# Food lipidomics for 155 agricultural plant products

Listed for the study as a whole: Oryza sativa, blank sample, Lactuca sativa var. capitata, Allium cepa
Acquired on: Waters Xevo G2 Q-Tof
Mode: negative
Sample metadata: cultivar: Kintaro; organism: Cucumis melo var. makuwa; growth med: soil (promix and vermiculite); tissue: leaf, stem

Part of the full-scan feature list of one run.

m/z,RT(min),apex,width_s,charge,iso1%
732.633,6.64,2.2e2,2,-,-
1442.917,6.64,5.0e2,3,-,-
199.803,6.64,3.4e2,2,-,-
824.554,6.64,2.2e2,3,-,-
731.664,6.64,2.0e2,2,-,-
765.611,6.65,2.4e2,2,-,-
754.442,6.65,3.0e2,3,-,-
696.467,6.65,2.8e2,1,-,-
299.205,6.66,4.3e2,2,-,-
324.710,6.66,2.8e2,2,-,-
951.513,6.66,2.4e2,2,-,-
879.662,6.66,2.2e2,3,-,-
800.560,6.66,2.0e2,3,-,-
695.469,6.66,4.6e2,4,-,-
1057.803,6.66,2.2e2,3,-,-
904.698,6.66,2.1e2,3,-,-
672.473,6.67,4.7e2,3,-,-
938.533,6.67,4.7e2,1,-,-
981.753,6.67,4.5e2,2,-,-
257.823,6.67,2.9e2,4,-,-
694.461,6.67,2.8e2,3,-,-
889.718,6.67,2.7e2,4,-,-
617.556,6.67,3.4e2,2,-,-
123.056,6.67,2.4e2,3,-,-
101.934,6.68,3.2e2,2,-,-
868.579,6.68,2.6e2,2,-,-
692.434,6.68,2.3e2,2,-,-
693.444,6.68,5.3e2,4,-,-
542.529,6.68,2.9e2,2,-,-
732.433,6.68,2.7e2,1,-,-
752.679,6.69,3.7e2,3,-,-
802.553,6.69,2.6e2,3,-,-
535.505,6.69,2.6e2,1,-,-
800.690,6.69,2.3e2,2,-,-
772.667,6.69,2.2e2,3,-,-
782.695,6.69,2.2e2,5,-,-
148.052,6.69,3.1e2,4,-,-
982.766,6.69,2.3e2,2,-,-
673.475,6.69,2.1e2,2,-,-
180.841,6.70,6.7e2,3,-,-
670.458,6.70,7.5e2,5,-,-
695.455,6.70,4.6e2,3,-,-
799.678,6.70,3.5e2,3,-,-
696.474,6.70,2.8e2,3,-,-
221.843,6.70,2.4e2,3,-,-
137.012,6.71,2.1e2,2,-,-
954.529,6.71,2.3e2,2,-,-
698.494,6.72,2.3e2,2,-,-
695.472,6.72,3.5e2,4,-,-
322.715,6.72,2.3e2,3,-,-
142.880,6.72,2.1e2,3,-,-
146.966,6.72,2.0e2,2,-,-
1445.925,6.72,5.0e2,2,1,43
756.476,6.72,2.1e2,2,-,-
672.468,6.73,5.5e2,2,-,-
692.443,6.73,3.3e2,4,-,-
134.896,6.73,2.4e2,2,-,-
101.937,6.73,3.3e2,1,-,-
734.460,6.73,3.1e2,2,-,-
159.977,6.74,2.2e2,3,-,-
136.054,6.74,2.1e2,5,-,-
937.521,6.74,3.9e2,3,-,-
1441.919,6.75,5.9e2,2,-,-
142.881,6.75,4.4e2,3,-,-
849.616,6.75,3.6e2,3,-,-
124.051,6.75,2.0e2,2,-,-
849.605,6.76,6.2e2,3,-,-
951.524,6.76,2.0e2,2,-,-
670.447,6.77,7.6e2,2,-,-
869.678,6.77,6.1e2,4,-,-
106.041,6.77,3.0e2,5,-,-
697.485,6.77,2.4e2,3,-,-
764.577,6.77,2.2e2,1,-,-
693.448,6.77,7.6e2,4,-,-
195.815,6.77,5.1e2,3,-,-
1419.907,6.77,4.6e2,2,-,-
673.495,6.77,2.8e2,2,-,-
134.896,6.78,2.0e2,2,-,-
320.717,6.78,4.0e2,4,-,-
937.539,6.79,4.2e2,3,-,-
850.604,6.79,2.8e2,2,-,-
320.713,6.79,3.0e2,2,-,-
123.057,6.79,2.8e2,3,-,-
148.052,6.79,2.6e2,2,-,-
695.461,6.80,4.2e2,4,-,-
144.882,6.80,3.1e2,9,-,-
195.812,6.80,7.3e2,2,-,-
881.708,6.80,7.0e2,2,-,-
199.806,6.80,5.6e2,2,-,-
692.444,6.80,3.0e2,2,-,-
299.199,6.81,6.0e2,1,-,-
195.810,6.81,5.7e2,2,-,-
219.847,6.81,3.6e2,4,-,-
996.772,6.81,2.8e2,2,-,-
1467.943,6.81,2.0e2,3,-,-
101.931,6.81,2.3e2,1,-,-
673.475,6.82,3.5e2,3,-,-
123.054,6.82,3.0e2,2,-,-
1447.967,6.82,3.0e2,3,-,-
1421.961,6.82,2.1e2,3,-,-
